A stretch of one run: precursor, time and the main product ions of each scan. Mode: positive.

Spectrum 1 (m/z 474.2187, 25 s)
vs (> 70 %): 132.103
s (30–70 %): 86.098
m (10–30 %): 136.063
w (≤ 10 %): 127.040; 133.105; 191.041; 200.044

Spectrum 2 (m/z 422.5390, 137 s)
vs (> 70 %): 149.012
s (30–70 %): 131.003; 233.039
m (10–30 %): 167.021; 223.045

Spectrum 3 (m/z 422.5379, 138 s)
vs (> 70 %): 131.003; 149.012
s (30–70 %): 167.026
m (10–30 %): 98.975; 289.937; 393.981

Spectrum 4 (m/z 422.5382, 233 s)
vs (> 70 %): 131.001; 149.012
s (30–70 %): 167.022
m (10–30 %): 98.977; 119.002; 393.975

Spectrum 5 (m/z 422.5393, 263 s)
vs (> 70 %): 131.000; 149.012
s (30–70 %): 167.024; 333.064

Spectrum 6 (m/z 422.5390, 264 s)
vs (> 70 %): 149.013
s (30–70 %): 131.001
m (10–30 %): 167.022; 420.232

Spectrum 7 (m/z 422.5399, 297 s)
vs (> 70 %): 149.013
s (30–70 %): 131.004
m (10–30 %): 167.021; 393.971

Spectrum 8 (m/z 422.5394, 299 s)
vs (> 70 %): 149.012
s (30–70 %): 131.002; 167.024
m (10–30 %): 112.992; 331.954

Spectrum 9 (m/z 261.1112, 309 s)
vs (> 70 %): 149.013
s (30–70 %): 131.002; 131.050; 167.022; 189.055
m (10–30 %): 184.987
w (≤ 10 %): 100.991; 103.054; 112.990; 116.983; 119.002; 159.047; 166.981; 186.989; 202.998; 214.217; 223.050

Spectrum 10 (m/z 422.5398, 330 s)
vs (> 70 %): 131.001; 149.013
s (30–70 %): 167.022
m (10–30 %): 112.990; 123.052; 279.004; 393.970

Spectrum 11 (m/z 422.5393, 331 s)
vs (> 70 %): 149.012
s (30–70 %): 131.003; 167.025
m (10–30 %): 351.963

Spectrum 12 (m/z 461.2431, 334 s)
vs (> 70 %): 387.205
m (10–30 %): 247.086; 351.188; 369.198; 388.212
w (≤ 10 %): 211.066; 229.074; 258.079; 370.202; 405.220

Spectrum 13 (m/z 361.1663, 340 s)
vs (> 70 %): 207.101
m (10–30 %): 163.075; 175.074
w (≤ 10 %): 105.035; 143.047; 147.081; 192.079; 208.106

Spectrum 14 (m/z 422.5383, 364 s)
vs (> 70 %): 131.001; 149.011
s (30–70 %): 167.024
m (10–30 %): 112.991; 393.967

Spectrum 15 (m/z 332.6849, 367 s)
vs (> 70 %): 149.060
s (30–70 %): 105.035; 201.054; 286.146
m (10–30 %): 135.045
w (≤ 10 %): 93.058; 115.052; 131.086; 143.049; 150.062; 159.116; 199.148; 202.056; 230.128; 231.144; 240.144; 257.153; 287.147

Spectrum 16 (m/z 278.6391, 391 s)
vs (> 70 %): 184.073; 189.054
s (30–70 %): 104.107; 131.051; 154.943; 216.978
m (10–30 %): 86.099; 112.989; 124.999; 131.002; 136.929; 149.013; 172.950; 180.960; 190.058; 198.969; 210.967; 240.109

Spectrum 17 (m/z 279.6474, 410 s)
vs (> 70 %): 184.073
s (30–70 %): 104.108; 131.002; 172.952; 216.979
m (10–30 %): 112.991; 118.922; 125.001; 136.932; 149.010; 154.942; 162.946; 180.956; 189.053; 190.963; 198.967; 210.969; 228.977

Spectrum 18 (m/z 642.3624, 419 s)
vs (> 70 %): 339.290
s (30–70 %): 188.092; 558.319
m (10–30 %): 152.071; 340.293; 559.322
w (≤ 10 %): 122.060; 140.070; 170.082; 206.104; 220.039; 294.074; 540.307; 588.333; 606.344

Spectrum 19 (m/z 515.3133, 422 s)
vs (> 70 %): 459.249
s (30–70 %): 104.108
m (10–30 %): 146.982; 313.275; 460.252
w (≤ 10 %): 86.098; 184.074; 314.279; 478.329; 515.315

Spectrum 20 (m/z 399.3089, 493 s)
vs (> 70 %): 399.308
s (30–70 %): 175.016
m (10–30 %): 231.077
w (≤ 10 %): 287.143; 324.327

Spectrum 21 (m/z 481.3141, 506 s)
vs (> 70 %): 481.314
s (30–70 %): 293.172
w (≤ 10 %): 203.053; 211.128; 294.179; 365.101

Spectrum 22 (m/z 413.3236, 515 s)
vs (> 70 %): 413.324
m (10–30 %): 337.206
w (≤ 10 %): 81.072; 319.191; 355.210

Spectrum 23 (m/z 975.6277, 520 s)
vs (> 70 %): 337.275
s (30–70 %): 353.270; 615.500; 633.507
m (10–30 %): 261.222; 279.233; 338.277; 354.272; 371.281; 616.501; 634.509; 971.588; 972.596
w (≤ 10 %): 135.117; 263.236; 335.262; 372.278; 973.601

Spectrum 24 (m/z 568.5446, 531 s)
vs (> 70 %): 568.541
s (30–70 %): 170.153
w (≤ 10 %): 171.158; 382.372; 551.521

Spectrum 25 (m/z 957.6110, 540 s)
vs (> 70 %): 335.259; 337.273
s (30–70 %): 615.499
m (10–30 %): 261.220; 336.262; 338.277; 339.288; 597.487; 616.497
w (≤ 10 %): 149.134; 161.135; 243.211; 262.223; 263.231; 353.272; 365.111; 598.488; 617.505

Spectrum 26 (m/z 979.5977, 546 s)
vs (> 70 %): 979.597
w (≤ 10 %): 261.218; 335.257; 336.266; 337.274; 338.275; 339.286; 353.271; 489.281; 489.769; 615.495; 616.499; 617.508; 635.527; 683.363; 684.362; 699.358; 700.361

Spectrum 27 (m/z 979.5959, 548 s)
vs (> 70 %): 979.598
w (≤ 10 %): 261.224; 279.228; 306.279; 337.278; 339.293; 353.270; 365.113; 371.282; 615.489; 616.505; 617.511; 683.367; 699.367; 977.570

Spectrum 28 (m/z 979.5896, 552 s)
vs (> 70 %): 977.582
m (10–30 %): 979.593

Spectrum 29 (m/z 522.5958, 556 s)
vs (> 70 %): 522.598
w (≤ 10 %): 184.073; 270.313; 365.102; 520.598

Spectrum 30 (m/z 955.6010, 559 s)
vs (> 70 %): 277.217; 613.481
s (30–70 %): 337.276; 351.254; 614.486; 955.595
m (10–30 %): 278.222; 338.277; 352.257; 631.493
w (≤ 10 %): 135.119; 151.114; 161.133; 249.222; 313.271; 339.286; 615.488

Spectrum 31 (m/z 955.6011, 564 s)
vs (> 70 %): 955.597
w (≤ 10 %): 243.211; 259.211; 261.222; 277.218; 313.276; 314.279; 335.257; 336.262; 337.274; 339.293; 573.483; 613.482; 615.483; 660.355; 699.362; 953.571

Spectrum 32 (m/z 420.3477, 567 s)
vs (> 70 %): 420.347
s (30–70 %): 168.067
m (10–30 %): 150.055; 151.060
w (≤ 10 %): 137.063; 138.065; 185.042; 365.101

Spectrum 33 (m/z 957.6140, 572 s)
vs (> 70 %): 337.274
s (30–70 %): 353.270; 615.498
m (10–30 %): 261.222; 279.232; 338.279; 354.273; 616.503
w (≤ 10 %): 135.117; 227.128; 262.224; 335.258; 339.289; 633.509; 741.536; 777.551; 778.555; 955.591

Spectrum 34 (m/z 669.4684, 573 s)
vs (> 70 %): 669.470
w (≤ 10 %): 311.299; 317.214; 335.219; 351.254; 373.245; 423.308; 622.027; 666.494; 667.455

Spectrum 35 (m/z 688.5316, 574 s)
vs (> 70 %): 508.474
s (30–70 %): 282.280; 509.480
m (10–30 %): 244.228; 264.268; 335.215; 526.484
w (≤ 10 %): 95.086; 184.075; 300.291; 391.251; 490.470; 491.468; 510.480; 527.491; 685.464

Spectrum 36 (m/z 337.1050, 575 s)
vs (> 70 %): 298.311
m (10–30 %): 299.314; 337.106

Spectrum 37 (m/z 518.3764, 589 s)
vs (> 70 %): 361.191
s (30–70 %): 362.195; 417.255; 473.316
m (10–30 %): 305.121; 418.260; 474.328
w (≤ 10 %): 184.074; 306.140; 363.202; 444.114

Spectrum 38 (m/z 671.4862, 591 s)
vs (> 70 %): 671.485
m (10–30 %): 669.469
w (≤ 10 %): 184.073; 317.208; 335.180; 335.219; 336.223; 337.232; 337.274; 339.280; 391.247; 392.242; 440.179; 575.501; 576.507; 577.516; 668.411; 669.926

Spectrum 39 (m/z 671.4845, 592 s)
vs (> 70 %): 669.469; 671.486
s (30–70 %): 184.073
w (≤ 10 %): 317.210; 319.222; 335.220; 375.251; 575.502; 669.938

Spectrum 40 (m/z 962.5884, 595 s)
vs (> 70 %): 962.589
w (≤ 10 %): 335.258; 336.260; 337.273; 681.345; 682.351; 683.362; 684.363; 799.537

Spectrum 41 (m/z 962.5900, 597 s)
vs (> 70 %): 962.590
w (≤ 10 %): 335.261; 337.273; 681.344; 682.352; 683.361; 684.368; 799.535

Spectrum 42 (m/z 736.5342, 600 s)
vs (> 70 %): 736.534
w (≤ 10 %): 184.074; 304.263; 306.279; 308.295; 482.308; 597.492; 619.472; 717.444

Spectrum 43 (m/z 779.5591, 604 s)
vs (> 70 %): 184.074
m (10–30 %): 617.513; 618.518
w (≤ 10 %): 185.076; 261.219; 335.260; 337.273; 339.289; 473.229; 615.500; 616.500

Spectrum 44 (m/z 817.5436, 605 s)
vs (> 70 %): 817.545
m (10–30 %): 184.073
w (≤ 10 %): 243.212; 261.218; 279.227; 335.258; 337.272; 339.280; 353.272; 365.104; 521.313; 522.317; 537.301; 538.305; 631.566; 673.612; 675.624; 814.630

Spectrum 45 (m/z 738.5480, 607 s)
vs (> 70 %): 738.550
s (30–70 %): 597.488
m (10–30 %): 598.492
w (≤ 10 %): 263.237; 304.264; 306.279; 599.495

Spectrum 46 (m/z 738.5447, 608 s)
vs (> 70 %): 738.550
s (30–70 %): 597.489
m (10–30 %): 598.492
w (≤ 10 %): 263.238; 304.265; 306.280; 599.494

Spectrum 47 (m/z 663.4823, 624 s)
vs (> 70 %): 177.055
m (10–30 %): 145.028; 178.059
w (≤ 10 %): 203.051; 365.101; 622.035; 661.504

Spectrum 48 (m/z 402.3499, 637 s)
vs (> 70 %): 137.060
s (30–70 %): 136.052; 138.067; 177.091; 402.350
m (10–30 %): 150.068
w (≤ 10 %): 108.059; 121.065; 149.062; 163.075; 178.095; 191.108

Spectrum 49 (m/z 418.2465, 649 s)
vs (> 70 %): 151.075
s (30–70 %): 416.365
m (10–30 %): 150.068; 152.081; 191.107

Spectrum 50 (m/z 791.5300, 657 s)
vs (> 70 %): 791.529
w (≤ 10 %): 313.273; 314.279; 337.269; 507.291; 511.288; 512.292; 535.289; 536.292; 615.500; 616.500; 789.550

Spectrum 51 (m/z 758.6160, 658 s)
vs (> 70 %): 578.551
s (30–70 %): 579.554
m (10–30 %): 164.008; 282.280; 596.560; 597.559; 599.503; 621.492; 756.485
w (≤ 10 %): 184.077; 263.236; 264.268; 283.282; 314.307; 560.551; 580.557; 719.468; 755.453

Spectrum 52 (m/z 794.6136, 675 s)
vs (> 70 %): 794.613
w (≤ 10 %): 794.402

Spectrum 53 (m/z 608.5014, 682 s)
vs (> 70 %): 608.500
w (≤ 10 %): 303.230; 328.266; 329.261; 605.418

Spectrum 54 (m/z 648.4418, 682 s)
vs (> 70 %): 648.440
s (30–70 %): 337.105
w (≤ 10 %): 313.193; 380.245; 389.249; 409.267; 467.312; 505.339; 645.441; 645.499; 646.512

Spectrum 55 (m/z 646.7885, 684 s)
vs (> 70 %): 337.106; 505.334
s (30–70 %): 351.233; 380.239; 389.248; 447.295; 467.304; 496.327; 563.382; 621.406

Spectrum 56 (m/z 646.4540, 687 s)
vs (> 70 %): 337.103; 438.288; 496.336; 505.339; 563.381
s (30–70 %): 157.100; 313.197; 351.240; 365.108; 371.244; 380.255; 389.250; 409.267; 447.292; 467.809; 525.355; 621.414; 632.419

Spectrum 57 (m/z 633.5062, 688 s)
vs (> 70 %): 633.506
w (≤ 10 %): 321.240; 365.109

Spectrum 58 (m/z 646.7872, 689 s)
vs (> 70 %): 337.107
s (30–70 %): 621.412
m (10–30 %): 175.139; 331.207; 380.241; 389.253; 400.264; 409.283; 417.243; 438.291; 447.290; 452.291; 487.324; 505.334; 563.378; 564.383; 591.378; 632.418

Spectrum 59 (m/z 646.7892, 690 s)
vs (> 70 %): 337.105
s (30–70 %): 380.251; 447.289
m (10–30 %): 371.245; 475.289

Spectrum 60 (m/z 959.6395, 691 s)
vs (> 70 %): 959.640
w (≤ 10 %): 87.046; 359.210; 365.109; 533.325; 591.370; 649.409; 707.457; 765.501; 939.633; 957.161

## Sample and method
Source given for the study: food metagenome
Instrument: maXis
Sample: setting: solid material, frozen; food category: food_source_complex; material: Granola_bar_NFS; extract: ethanol-water (19:1); method: C18 reverse phase UHPLC, ESI positive, Bruker maXis impact HD
Data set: GFOP - Food - Beverage - Data set 1
